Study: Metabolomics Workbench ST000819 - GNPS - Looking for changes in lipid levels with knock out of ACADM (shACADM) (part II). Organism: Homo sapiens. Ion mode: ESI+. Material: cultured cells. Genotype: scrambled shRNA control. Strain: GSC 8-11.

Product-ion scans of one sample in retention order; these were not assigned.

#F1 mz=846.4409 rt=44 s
| 119.085 | 7 |,
| 135.080 | 2 |,
| 281.140 | 5 |,
| 415.209 | 100 |,
| 432.236 | 35 |,
| 846.443 | 56 |

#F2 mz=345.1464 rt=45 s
| 91.056 | 2 |,
| 98.985 | 2 |,
| 104.993 | 2 |,
| 143.086 | 2 |,
| 181.013 | 4 |,
| 189.030 | 45 |,
| 216.029 | 2 |,
| 234.037 | 2 |,
| 241.064 | 2 |,
| 262.979 | 9 |,
| 285.060 | 2 |,
| 285.101 | 2 |,
| 286.137 | 2 |,
| 289.083 | 64 |,
| 327.135 | 2 |,
| 327.169 | 2 |,
| 327.250 | 2 |,
| 328.005 | 6 |,
| 328.017 | 2 |,
| 328.080 | 45 |,
| 328.210 | 5 |,
| 345.146 | 100 |

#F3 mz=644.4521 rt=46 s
| 230.247 | 100 |,
| 459.278 | 3 |,
| 644.452 | 81 |

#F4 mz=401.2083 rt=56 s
| 59.063 | 70 |,
| 83.083 | 2 |,
| 88.114 | 17 |,
| 89.116 | 6 |,
| 121.092 | 2 |,
| 220.211 | 2 |,
| 271.157 | 3 |,
| 280.925 | 2 |,
| 296.959 | 7 |,
| 340.912 | 2 |,
| 341.094 | 4 |,
| 341.161 | 1 |,
| 341.169 | 2 |,
| 345.156 | 1 |,
| 349.273 | 8 |,
| 366.300 | 8 |,
| 383.329 | 2 |,
| 384.214 | 2 |,
| 384.279 | 3 |,
| 384.306 | 9 |,
| 401.206 | 100 |

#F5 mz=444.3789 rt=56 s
| 59.063 | 22 |,
| 100.108 | 1 |,
| 102.128 | 19 |,
| 105.075 | 3 |,
| 132.137 | 11 |,
| 185.113 | 5 |,
| 185.121 | 1 |,
| 228.201 | 3 |,
| 315.186 | 3 |,
| 315.246 | 3 |,
| 354.324 | 6 |,
| 381.336 | 10 |,
| 385.229 | 25 |,
| 385.250 | 2 |,
| 399.246 | 3 |,
| 399.266 | 3 |,
| 427.220 | 2 |,
| 427.261 | 2 |,
| 427.296 | 5 |,
| 427.318 | 3 |,
| 427.381 | 8 |,
| 444.377 | 100 |

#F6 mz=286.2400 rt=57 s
| 59.064 | 8 |,
| 88.112 | 4 |,
| 97.067 | 5 |,
| 121.101 | 5 |,
| 135.079 | 4 |,
| 135.115 | 9 |,
| 141.131 | 5 |,
| 155.143 | 6 |,
| 191.181 | 6 |,
| 205.191 | 5 |,
| 215.181 | 6 |,
| 223.205 | 6 |,
| 233.190 | 10 |,
| 233.227 | 6 |,
| 251.166 | 5 |,
| 251.201 | 57 |,
| 269.113 | 5 |,
| 269.143 | 5 |,
| 269.210 | 100 |,
| 269.237 | 6 |,
| 269.252 | 9 |,
| 286.242 | 31 |

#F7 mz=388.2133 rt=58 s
| 57.073 | 6 |,
| 105.067 | 6 |,
| 111.046 | 12 |,
| 129.054 | 36 |,
| 133.079 | 7 |,
| 147.064 | 7 |,
| 163.077 | 10 |,
| 173.131 | 6 |,
| 177.113 | 6 |,
| 241.169 | 7 |,
| 241.181 | 6 |,
| 259.188 | 8 |,
| 305.171 | 8 |,
| 306.287 | 9 |,
| 315.131 | 8 |,
| 353.201 | 5 |,
| 353.272 | 15 |,
| 371.219 | 56 |,
| 371.250 | 8 |,
| 371.294 | 6 |,
| 371.318 | 48 |,
| 388.214 | 100 |

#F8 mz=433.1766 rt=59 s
| 69.041 | 3 |,
| 89.060 | 2 |,
| 115.055 | 3 |,
| 119.086 | 57 |,
| 120.089 | 18 |,
| 135.071 | 2 |,
| 135.084 | 12 |,
| 136.086 | 8 |,
| 147.062 | 3 |,
| 281.136 | 2 |,
| 319.285 | 11 |,
| 336.314 | 8 |,
| 350.197 | 2 |,
| 351.103 | 20 |,
| 373.233 | 5 |,
| 388.180 | 8 |,
| 414.959 | 12 |,
| 416.213 | 100 |,
| 416.257 | 11 |,
| 416.275 | 4 |,
| 433.177 | 25 |

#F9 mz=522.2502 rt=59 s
| 105.070 | 18 |,
| 119.049 | 7 |,
| 129.056 | 4 |,
| 265.104 | 11 |,
| 385.165 | 13 |,
| 441.238 | 2 |,
| 449.158 | 3 |,
| 473.252 | 3 |,
| 479.207 | 3 |,
| 505.220 | 100 |,
| 522.253 | 48 |

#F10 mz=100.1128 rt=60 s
| 54.988 | 4 |,
| 55.059 | 100 |,
| 58.032 | 2 |,
| 58.069 | 3 |,
| 58.076 | 3 |,
| 58.085 | 3 |,
| 59.052 | 8 |,
| 59.063 | 22 |,
| 83.087 | 86 |,
| 100.115 | 94 |

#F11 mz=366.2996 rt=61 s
| 88.076 | 4 |,
| 88.113 | 100 |,
| 279.093 | 12 |,
| 331.263 | 3 |,
| 348.288 | 6 |,
| 349.273 | 9 |,
| 366.303 | 10 |

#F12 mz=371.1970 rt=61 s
| 59.064 | 85 |,
| 59.088 | 2 |,
| 74.101 | 3 |,
| 88.111 | 4 |,
| 129.055 | 6 |,
| 147.067 | 2 |,
| 157.106 | 2 |,
| 189.133 | 2 |,
| 241.174 | 2 |,
| 268.263 | 63 |,
| 289.158 | 3 |,
| 294.218 | 3 |,
| 300.275 | 4 |,
| 336.227 | 2 |,
| 336.300 | 7 |,
| 353.277 | 6 |,
| 353.330 | 6 |,
| 354.372 | 17 |,
| 371.195 | 100 |

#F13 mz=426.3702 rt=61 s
| 57.033 | 1 |,
| 59.064 | 33 |,
| 88.116 | 6 |,
| 102.131 | 4 |,
| 131.074 | 1 |,
| 137.131 | 1 |,
| 205.075 | 1 |,
| 285.243 | 31 |,
| 285.260 | 4 |,
| 325.155 | 3 |,
| 366.226 | 6 |,
| 408.225 | 5 |,
| 408.279 | 5 |,
| 409.267 | 9 |,
| 409.342 | 13 |,
| 409.405 | 3 |,
| 426.367 | 100 |

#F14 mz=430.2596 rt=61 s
| 59.062 | 9 |,
| 74.104 | 3 |,
| 88.113 | 100 |,
| 89.059 | 4 |,
| 125.098 | 4 |,
| 133.101 | 8 |,
| 149.130 | 5 |,
| 151.094 | 8 |,
| 240.229 | 4 |,
| 293.203 | 7 |,
| 297.249 | 5 |,
| 313.146 | 9 |,
| 333.282 | 7 |,
| 333.299 | 24 |,
| 350.328 | 7 |,
| 371.156 | 10 |,
| 395.269 | 13 |,
| 395.319 | 16 |,
| 413.231 | 23 |,
| 413.250 | 5 |,
| 413.299 | 8 |,
| 413.375 | 11 |

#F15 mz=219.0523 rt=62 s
| 54.988 | 5 |,
| 98.976 | 100 |,
| 99.020 | 2 |,
| 99.979 | 5 |,
| 129.061 | 3 |,
| 136.937 | 2 |,
| 141.005 | 4 |,
| 147.121 | 2 |,
| 158.997 | 23 |,
| 159.034 | 28 |,
| 159.067 | 3 |,
| 159.108 | 3 |,
| 177.045 | 3 |,
| 202.109 | 4 |,
| 203.141 | 5 |,
| 219.052 | 5 |

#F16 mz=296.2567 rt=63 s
| 57.073 | 4 |,
| 121.029 | 3 |,
| 149.023 | 100 |,
| 205.086 | 13 |,
| 278.249 | 3 |,
| 279.159 | 25 |,
| 296.258 | 8 |

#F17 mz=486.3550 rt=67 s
| 83.088 | 3 |,
| 88.114 | 30 |,
| 100.114 | 4 |,
| 132.134 | 2 |,
| 366.139 | 4 |,
| 399.245 | 4 |,
| 426.169 | 2 |,
| 427.228 | 1 |,
| 428.356 | 1 |,
| 486.352 | 100 |

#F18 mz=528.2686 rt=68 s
| 103.041 | 3 |,
| 131.084 | 2 |,
| 133.101 | 2 |,
| 145.102 | 4 |,
| 157.047 | 4 |,
| 250.175 | 5 |,
| 265.248 | 2 |,
| 267.208 | 6 |,
| 328.270 | 2 |,
| 339.286 | 58 |,
| 365.138 | 2 |,
| 385.281 | 8 |,
| 387.253 | 92 |,
| 387.291 | 3 |,
| 446.334 | 4 |,
| 468.189 | 4 |,
| 475.283 | 2 |,
| 493.287 | 2 |,
| 511.304 | 13 |,
| 511.381 | 4 |,
| 528.274 | 100 |

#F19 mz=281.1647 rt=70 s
| 57.070 | 4 |,
| 81.069 | 3 |,
| 98.977 | 4 |,
| 100.975 | 3 |,
| 121.027 | 5 |,
| 123.028 | 2 |,
| 123.118 | 2 |,
| 137.080 | 4 |,
| 149.022 | 56 |,
| 150.026 | 82 |,
| 151.028 | 100 |,
| 160.993 | 5 |,
| 179.098 | 4 |,
| 202.049 | 3 |,
| 205.082 | 7 |,
| 206.090 | 7 |,
| 207.089 | 16 |,
| 221.139 | 9 |,
| 225.101 | 5 |,
| 245.227 | 2 |,
| 263.235 | 3 |,
| 281.165 | 48 |

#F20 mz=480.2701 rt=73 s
| 85.104 | 2 |,
| 133.084 | 3 |,
| 177.106 | 5 |,
| 247.204 | 2 |,
| 281.054 | 2 |,
| 291.237 | 3 |,
| 308.305 | 4 |,
| 335.251 | 2 |,
| 337.273 | 3 |,
| 337.286 | 2 |,
| 339.253 | 100 |,
| 373.104 | 2 |,
| 400.313 | 2 |,
| 408.753 | 4 |,
| 445.363 | 3 |,
| 463.384 | 6 |,
| 471.821 | 24 |,
| 480.274 | 54 |

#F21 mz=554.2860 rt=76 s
| 413.268 | 100 |,
| 554.286 | 89 |

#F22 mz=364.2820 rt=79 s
| 88.114 | 2 |,
| 94.028 | 1 |,
| 164.105 | 1 |,
| 179.054 | 1 |,
| 193.140 | 2 |,
| 218.944 | 1 |,
| 221.094 | 1 |,
| 234.148 | 10 |,
| 235.148 | 1 |,
| 248.160 | 23 |,
| 262.171 | 5 |,
| 262.189 | 3 |,
| 276.192 | 6 |,
| 304.189 | 1 |,
| 323.212 | 4 |,
| 329.191 | 3 |,
| 329.210 | 1 |,
| 329.251 | 8 |,
| 346.278 | 7 |,
| 347.196 | 5 |,
| 347.327 | 1 |,
| 364.281 | 100 |

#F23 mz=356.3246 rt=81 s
| 57.073 | 6 |,
| 59.064 | 64 |,
| 88.114 | 25 |,
| 121.059 | 3 |,
| 161.096 | 4 |,
| 165.092 | 7 |,
| 165.132 | 4 |,
| 227.125 | 10 |,
| 227.133 | 3 |,
| 249.184 | 6 |,
| 253.132 | 6 |,
| 270.108 | 7 |,
| 296.309 | 5 |,
| 321.232 | 10 |,
| 321.273 | 13 |,
| 325.141 | 8 |,
| 339.182 | 16 |,
| 339.208 | 5 |,
| 339.250 | 19 |,
| 339.292 | 22 |,
| 339.342 | 45 |,
| 356.324 | 100 |

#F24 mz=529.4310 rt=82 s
| 59.064 | 8 |,
| 102.055 | 2 |,
| 121.101 | 1 |,
| 226.191 | 1 |,
| 244.187 | 1 |,
| 313.273 | 22 |,
| 339.291 | 2 |,
| 340.293 | 7 |,
| 340.315 | 1 |,
| 357.305 | 1 |,
| 387.275 | 1 |,
| 387.301 | 1 |,
| 388.292 | 38 |,
| 471.380 | 5 |,
| 476.305 | 1 |,
| 494.297 | 3 |,
| 511.297 | 1 |,
| 512.300 | 12 |,
| 529.430 | 100 |

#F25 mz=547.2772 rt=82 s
| 59.063 | 11 |,
| 89.060 | 1 |,
| 89.067 | 1 |,
| 119.087 | 1 |,
| 121.066 | 1 |,
| 133.083 | 2 |,
| 134.090 | 1 |,
| 165.090 | 2 |,
| 184.073 | 6 |,
| 185.076 | 3 |,
| 247.200 | 2 |,
| 248.200 | 2 |,
| 292.239 | 3 |,
| 336.259 | 1 |,
| 403.230 | 4 |,
| 404.234 | 3 |,
| 486.365 | 1 |,
| 529.338 | 2 |,
| 530.252 | 2 |,
| 530.273 | 1 |,
| 530.376 | 23 |,
| 547.278 | 100 |

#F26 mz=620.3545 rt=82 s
| 86.092 | 4 |,
| 88.113 | 15 |,
| 89.058 | 2 |,
| 132.137 | 26 |,
| 132.152 | 8 |,
| 133.077 | 3 |,
| 133.083 | 5 |,
| 184.072 | 28 |,
| 203.114 | 3 |,
| 285.278 | 6 |,
| 523.419 | 11 |,
| 523.436 | 5 |,
| 525.233 | 5 |,
| 533.329 | 8 |,
| 533.354 | 5 |,
| 540.418 | 14 |,
| 540.451 | 100 |,
| 603.402 | 3 |

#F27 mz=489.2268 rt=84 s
| 51.030 | 2 |,
| 59.061 | 3 |,
| 88.117 | 2 |,
| 105.069 | 24 |,
| 119.051 | 10 |,
| 227.059 | 1 |,
| 249.107 | 3 |,
| 293.104 | 4 |,
| 369.169 | 15 |,
| 383.154 | 1 |,
| 392.345 | 8 |,
| 409.369 | 4 |,
| 489.225 | 100 |

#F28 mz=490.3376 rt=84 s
| 88.076 | 2 |,
| 88.113 | 79 |,
| 105.073 | 3 |,
| 106.073 | 2 |,
| 165.096 | 3 |,
| 207.102 | 4 |,
| 391.353 | 2 |,
| 431.158 | 2 |,
| 455.331 | 8 |,
| 473.317 | 3 |,
| 473.396 | 12 |,
| 490.335 | 100 |

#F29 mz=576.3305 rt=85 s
| 88.077 | 1 |,
| 88.113 | 18 |,
| 89.063 | 1 |,
| 120.962 | 1 |,
| 133.088 | 1 |,
| 184.068 | 1 |,
| 283.174 | 1 |,
| 285.273 | 1 |,
| 390.297 | 1 |,
| 435.257 | 4 |,
| 455.194 | 2 |,
| 479.170 | 1 |,
| 479.198 | 1 |,
| 479.399 | 12 |,
| 496.418 | 22 |,
| 516.242 | 1 |,
| 518.310 | 1 |,
| 533.230 | 2 |,
| 559.375 | 2 |,
| 576.330 | 100 |

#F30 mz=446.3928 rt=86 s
| 59.063 | 44 |,
| 60.064 | 2 |,
| 74.103 | 7 |,
| 88.112 | 10 |,
| 102.124 | 2 |,
| 132.136 | 11 |,
| 133.082 | 5 |,
| 267.163 | 17 |,
| 297.261 | 4 |,
| 326.186 | 6 |,
| 326.206 | 10 |,
| 347.313 | 4 |,
| 349.300 | 14 |,
| 361.084 | 6 |,
| 363.221 | 4 |,
| 387.247 | 10 |,
| 411.286 | 14 |,
| 428.359 | 4 |,
| 429.265 | 4 |,
| 429.282 | 6 |,
| 429.302 | 4 |,
| 446.388 | 100 |

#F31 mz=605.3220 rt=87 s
| 59.063 | 6 |,
| 102.056 | 2 |,
| 177.126 | 2 |,
| 207.096 | 4 |,
| 208.104 | 2 |,
| 263.163 | 5 |,
| 264.163 | 4 |,
| 389.305 | 61 |,
| 476.226 | 2 |,
| 476.241 | 1 |,
| 532.291 | 1 |,
| 570.324 | 4 |,
| 588.323 | 20 |,
| 605.321 | 100 |

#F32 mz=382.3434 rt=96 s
| 59.063 | 31 |,
| 88.112 | 3 |,
| 100.114 | 2 |,
| 156.098 | 2 |,
| 197.127 | 1 |,
| 213.118 | 4 |,
| 288.275 | 3 |,
| 340.316 | 4 |,
| 347.256 | 5 |,
| 364.323 | 3 |,
| 365.226 | 1 |,
| 365.295 | 2 |,
| 365.308 | 1 |,
| 382.342 | 100 |

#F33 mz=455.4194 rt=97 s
| 59.062 | 3 |,
| 59.069 | 4 |,
| 88.113 | 17 |,
| 155.013 | 5 |,
| 221.148 | 3 |,
| 240.240 | 6 |,
| 283.281 | 7 |,
| 303.223 | 7 |,
| 313.269 | 16 |,
| 314.276 | 100 |,
| 314.724 | 3 |,
| 373.213 | 2 |,
| 394.242 | 5 |,
| 437.283 | 32 |,
| 437.301 | 5 |,
| 453.828 | 6 |,
| 455.417 | 38 |

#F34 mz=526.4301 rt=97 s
| 88.117 | 3 |,
| 133.089 | 5 |,
| 177.111 | 2 |,
| 184.073 | 10 |,
| 185.073 | 6 |,
| 186.078 | 6 |,
| 253.125 | 3 |,
| 271.276 | 2 |,
| 327.200 | 9 |,
| 327.289 | 3 |,
| 341.310 | 8 |,
| 365.141 | 2 |,
| 375.773 | 4 |,
| 385.281 | 4 |,
| 426.359 | 4 |,
| 483.231 | 2 |,
| 483.247 | 5 |,
| 483.270 | 2 |,
| 485.290 | 3 |,
| 509.406 | 29 |,
| 509.457 | 2 |,
| 526.429 | 100 |

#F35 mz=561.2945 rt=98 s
| 59.064 | 13 |,
| 166.091 | 1 |,
| 404.225 | 1 |,
| 544.354 | 1 |,
| 544.388 | 3 |,
| 544.433 | 1 |,
| 559.500 | 1 |,
| 559.535 | 1 |,
| 561.296 | 100 |

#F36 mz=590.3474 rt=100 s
| 88.075 | 1 |,
| 88.113 | 22 |,
| 133.085 | 1 |,
| 177.115 | 1 |,
| 283.183 | 1 |,
| 391.315 | 1 |,
| 473.247 | 1 |,
| 473.275 | 1 |,
| 492.232 | 2 |,
| 493.415 | 5 |,
| 503.231 | 1 |,
| 503.243 | 2 |,
| 510.436 | 13 |,
| 530.174 | 1 |,
| 532.311 | 2 |,
| 532.333 | 4 |,
| 532.366 | 1 |,
| 573.339 | 1 |,
| 573.402 | 1 |,
| 588.443 | 1 |,
| 590.346 | 100 |

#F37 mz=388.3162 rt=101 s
| 57.073 | 2 |,
| 59.063 | 37 |,
| 88.114 | 4 |,
| 89.061 | 2 |,
| 101.061 | 5 |,
| 111.043 | 8 |,
| 129.054 | 23 |,
| 133.084 | 4 |,
| 143.107 | 4 |,
| 147.066 | 9 |,
| 224.205 | 2 |,
| 241.180 | 7 |,
| 259.192 | 15 |,
| 269.123 | 2 |,
| 279.228 | 2 |,
| 286.924 | 3 |,
| 335.312 | 2 |,
| 353.233 | 6 |,
| 353.271 | 2 |,
| 371.226 | 26 |,
| 371.315 | 43 |,
| 388.319 | 100 |

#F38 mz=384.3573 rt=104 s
| 59.064 | 19 |,
| 67.058 | 1 |,
| 88.113 | 5 |,
| 95.089 | 2 |,
| 107.091 | 2 |,
| 109.098 | 2 |,
| 227.126 | 2 |,
| 278.242 | 1 |,
| 283.256 | 2 |,
| 288.930 | 1 |,
| 317.281 | 5 |,
| 324.141 | 2 |,
| 326.296 | 2 |,
| 334.316 | 3 |,
| 335.291 | 8 |,
| 349.311 | 3 |,
| 352.320 | 15 |,
| 366.337 | 8 |,
| 367.246 | 1 |,
| 367.270 | 3 |,
| 367.318 | 1 |,
| 384.354 | 100 |

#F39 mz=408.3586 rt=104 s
| 59.063 | 15 |,
| 59.081 | 2 |,
| 71.088 | 2 |,
| 88.115 | 2 |,
| 113.132 | 2 |,
| 133.084 | 3 |,
| 149.023 | 43 |,
| 167.032 | 6 |,
| 195.121 | 7 |,
| 223.136 | 4 |,
| 241.219 | 3 |,
| 279.160 | 6 |,
| 292.169 | 10 |,
| 313.005 | 3 |,
| 325.232 | 2 |,
| 363.307 | 3 |,
| 367.221 | 2 |,
| 373.309 | 5 |,
| 391.207 | 4 |,
| 391.281 | 32 |,
| 391.335 | 16 |,
| 408.360 | 100 |

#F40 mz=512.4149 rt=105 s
| 86.099 | 2 |,
| 89.061 | 4 |,
| 104.107 | 2 |,
| 124.998 | 3 |,
| 133.086 | 7 |,
| 177.112 | 4 |,
| 184.072 | 79 |,
| 185.075 | 31 |,
| 186.076 | 25 |,
| 213.222 | 2 |,
| 257.244 | 2 |,
| 327.200 | 18 |,
| 452.310 | 2 |,
| 494.349 | 8 |,
| 495.387 | 33 |,
| 512.411 | 100 |

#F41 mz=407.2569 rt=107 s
| 59.066 | 4 |,
| 98.987 | 3 |,
| 149.021 | 5 |,
| 155.010 | 23 |,
| 208.027 | 7 |,
| 214.947 | 2 |,
| 223.074 | 2 |,
| 253.250 | 10 |,
| 256.968 | 3 |,
| 284.325 | 5 |,
| 320.169 | 4 |,
| 324.141 | 5 |,
| 325.205 | 5 |,
| 325.236 | 5 |,
| 346.959 | 4 |,
| 347.188 | 11 |,
| 349.067 | 3 |,
| 365.212 | 4 |,
| 377.316 | 9 |,
| 389.319 | 4 |,
| 390.320 | 2 |,
| 407.252 | 100 |

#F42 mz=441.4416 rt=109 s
| 88.076 | 7 |,
| 88.114 | 81 |,
| 309.293 | 4 |,
| 319.295 | 3 |,
| 321.200 | 5 |,
| 336.315 | 8 |,
| 336.329 | 9 |,
| 354.328 | 4 |,
| 423.378 | 8 |,
| 424.375 | 5 |,
| 441.439 | 100 |

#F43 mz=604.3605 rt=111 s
| 88.113 | 13 |,
| 104.110 | 1 |,
| 119.082 | 1 |,
| 177.134 | 1 |,
| 207.098 | 3 |,
| 263.167 | 4 |,
| 376.318 | 1 |,
| 507.412 | 2 |,
| 507.445 | 9 |,
| 532.347 | 2 |,
| 533.357 | 2 |,
| 587.409 | 3 |,
| 604.363 | 100 |

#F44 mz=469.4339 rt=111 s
| 83.090 | 2 |,
| 88.113 | 1 |,
| 89.063 | 3 |,
| 100.113 | 27 |,
| 118.124 | 1 |,
| 194.154 | 2 |,
| 240.234 | 5 |,
| 283.175 | 3 |,
| 284.174 | 4 |,
| 284.188 | 1 |,
| 322.317 | 2 |,
| 328.294 | 4 |,
| 409.283 | 2 |,
| 411.239 | 1 |,
| 452.367 | 10 |,
| 469.433 | 100 |

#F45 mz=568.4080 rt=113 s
| 104.107 | 3 |,
| 184.073 | 11 |,
| 492.343 | 8 |,
| 510.353 | 100 |,
| 568.406 | 15 |

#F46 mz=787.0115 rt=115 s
| 473.263 | 19 |,
| 532.335 | 100 |,
| 787.008 | 27 |

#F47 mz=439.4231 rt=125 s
| 88.077 | 2 |,
| 88.114 | 57 |,
| 133.086 | 2 |,
| 239.148 | 4 |,
| 240.153 | 3 |,
| 267.286 | 2 |,
| 335.293 | 2 |,
| 352.320 | 10 |,
| 376.317 | 2 |,
| 421.291 | 1 |,
| 422.357 | 11 |,
| 439.426 | 100 |

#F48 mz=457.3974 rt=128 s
| 59.063 | 4 |,
| 83.087 | 3 |,
| 88.112 | 3 |,
| 100.112 | 48 |,
| 267.148 | 2 |,
| 279.216 | 2 |,
| 295.194 | 35 |,
| 296.197 | 73 |,
| 314.208 | 2 |,
| 337.181 | 3 |,
| 337.217 | 5 |,
| 355.217 | 9 |,
| 356.218 | 30 |,
| 375.302 | 3 |,
| 377.202 | 2 |,
| 397.242 | 6 |,
| 397.287 | 4 |,
| 416.276 | 4 |,
| 439.307 | 2 |,
| 440.262 | 3 |,
| 440.363 | 2 |,
| 457.400 | 100 |

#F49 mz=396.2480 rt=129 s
| 189.163 | 2 |,
| 203.180 | 3 |,
| 209.118 | 3 |,
| 237.151 | 4 |,
| 238.127 | 2 |,
| 266.155 | 3 |,
| 269.226 | 5 |,
| 287.238 | 8 |,
| 295.194 | 100 |,
| 313.207 | 4 |,
| 336.222 | 3 |,
| 355.215 | 15 |,
| 361.275 | 4 |,
| 379.285 | 11 |,
| 394.236 | 3 |

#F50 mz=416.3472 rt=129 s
| 59.064 | 63 |,
| 295.194 | 4 |,
| 296.197 | 12 |,
| 355.218 | 1 |,
| 356.224 | 3 |,
| 399.258 | 2 |,
| 416.347 | 100 |

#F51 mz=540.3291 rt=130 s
| 102.057 | 16 |,
| 133.085 | 10 |,
| 198.147 | 15 |,
| 221.140 | 5 |,
| 282.283 | 14 |,
| 295.202 | 9 |,
| 327.201 | 30 |,
| 341.307 | 48 |,
| 374.303 | 5 |,
| 381.276 | 6 |,
| 395.186 | 5 |,
| 421.253 | 7 |,
| 441.221 | 9 |,
| 480.153 | 7 |,
| 482.314 | 6 |,
| 499.283 | 23 |,
| 505.242 | 6 |,
| 522.311 | 28 |,
| 523.343 | 9 |,
| 523.369 | 4 |,
| 523.422 | 29 |,
| 540.332 | 100 |

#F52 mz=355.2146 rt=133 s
| 295.194 | 100 |,
| 296.198 | 3 |,
| 313.205 | 4 |,
| 338.341 | 3 |,
| 355.215 | 16 |

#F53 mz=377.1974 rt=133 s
| 81.072 | 1 |,
| 98.971 | 1 |,
| 133.085 | 1 |,
| 135.115 | 1 |,
| 136.119 | 1 |,
| 154.132 | 1 |,
| 201.163 | 1 |,
| 202.163 | 1 |,
| 216.169 | 1 |,
| 217.161 | 1 |,
| 256.963 | 26 |,
| 257.125 | 1 |,
| 274.968 | 1 |,
| 295.194 | 20 |,
| 313.193 | 1 |,
| 316.995 | 1 |,
| 317.020 | 3 |,
| 317.185 | 14 |,
| 336.217 | 3 |,
| 359.246 | 1 |,
| 360.304 | 2 |,
| 377.195 | 100 |

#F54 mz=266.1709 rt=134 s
| 59.054 | 4 |,
| 83.088 | 4 |,
| 93.068 | 2 |,
| 115.049 | 3 |,
| 115.075 | 6 |,
| 123.047 | 7 |,
| 123.086 | 11 |,
| 125.064 | 2 |,
| 140.046 | 3 |,
| 164.059 | 4 |,
| 181.008 | 2 |,
| 181.017 | 9 |,
| 206.124 | 5 |,
| 224.090 | 2 |,
| 224.137 | 9 |,
| 224.178 | 13 |,
| 231.120 | 20 |,
| 231.179 | 11 |,
| 249.105 | 8 |,
| 249.146 | 11 |,
| 249.171 | 11 |,
| 266.173 | 100 |

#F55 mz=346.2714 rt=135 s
| 98.986 | 43 |,
| 109.099 | 11 |,
| 131.088 | 8 |,
| 133.104 | 8 |,
| 163.146 | 7 |,
| 174.989 | 20 |,
| 175.146 | 6 |,
| 176.989 | 14 |,
| 200.145 | 6 |,
| 251.001 | 21 |,
| 252.998 | 34 |,
| 269.215 | 6 |,
| 301.290 | 8 |,
| 304.188 | 8 |,
| 305.240 | 6 |,
| 311.229 | 10 |,
| 311.255 | 6 |,
| 329.003 | 100 |,
| 329.085 | 10 |,
| 329.189 | 8 |,
| 329.233 | 20 |,
| 329.254 | 12 |

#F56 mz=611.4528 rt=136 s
| 104.115 | 3 |,
| 184.076 | 10 |,
| 221.080 | 6 |,
| 295.188 | 45 |,
| 295.203 | 23 |,
| 326.970 | 5 |,
| 355.077 | 5 |,
| 356.071 | 7 |,
| 374.295 | 5 |,
| 395.316 | 54 |,
| 411.170 | 10 |,
| 427.168 | 10 |,
| 470.354 | 25 |,
| 506.345 | 3 |,
| 524.341 | 3 |,
| 524.368 | 100 |,
| 551.174 | 9 |,
| 551.210 | 9 |,
| 551.433 | 90 |,
| 570.366 | 12 |,
| 594.339 | 12 |,
| 611.458 | 26 |

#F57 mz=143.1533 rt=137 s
| 59.063 | 11 |,
| 60.048 | 2 |,
| 69.035 | 1 |,
| 84.082 | 8 |,
| 97.067 | 1 |,
| 101.109 | 12 |,
| 102.093 | 5 |,
| 125.108 | 1 |,
| 126.100 | 1 |,
| 143.154 | 100 |

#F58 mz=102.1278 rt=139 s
| 58.068 | 10 |,
| 60.049 | 88 |,
| 60.084 | 26 |,
| 61.070 | 4 |,
| 72.084 | 2 |,
| 74.099 | 7 |,
| 84.085 | 5 |,
| 102.129 | 100 |

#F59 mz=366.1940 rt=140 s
| 88.113 | 36 |,
| 149.022 | 2 |,
| 201.038 | 3 |,
| 223.109 | 13 |,
| 239.143 | 3 |,
| 279.091 | 100 |,
| 282.182 | 5 |,
| 306.154 | 3 |,
| 306.191 | 3 |,
| 306.241 | 3 |,
| 308.138 | 5 |,
| 324.193 | 7 |,
| 331.258 | 3 |,
| 349.206 | 3 |,
| 349.292 | 2 |

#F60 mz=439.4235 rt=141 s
| 59.061 | 3 |,
| 88.079 | 2 |,
| 88.114 | 66 |,
| 102.091 | 3 |,
| 177.105 | 3 |,
| 239.148 | 8 |,
| 240.155 | 8 |,
| 321.209 | 17 |,
| 352.328 | 22 |,
| 379.170 | 6 |,
| 421.335 | 3 |,
| 421.357 | 2 |,
| 421.374 | 2 |,
| 422.356 | 15 |,
| 439.422 | 100 |
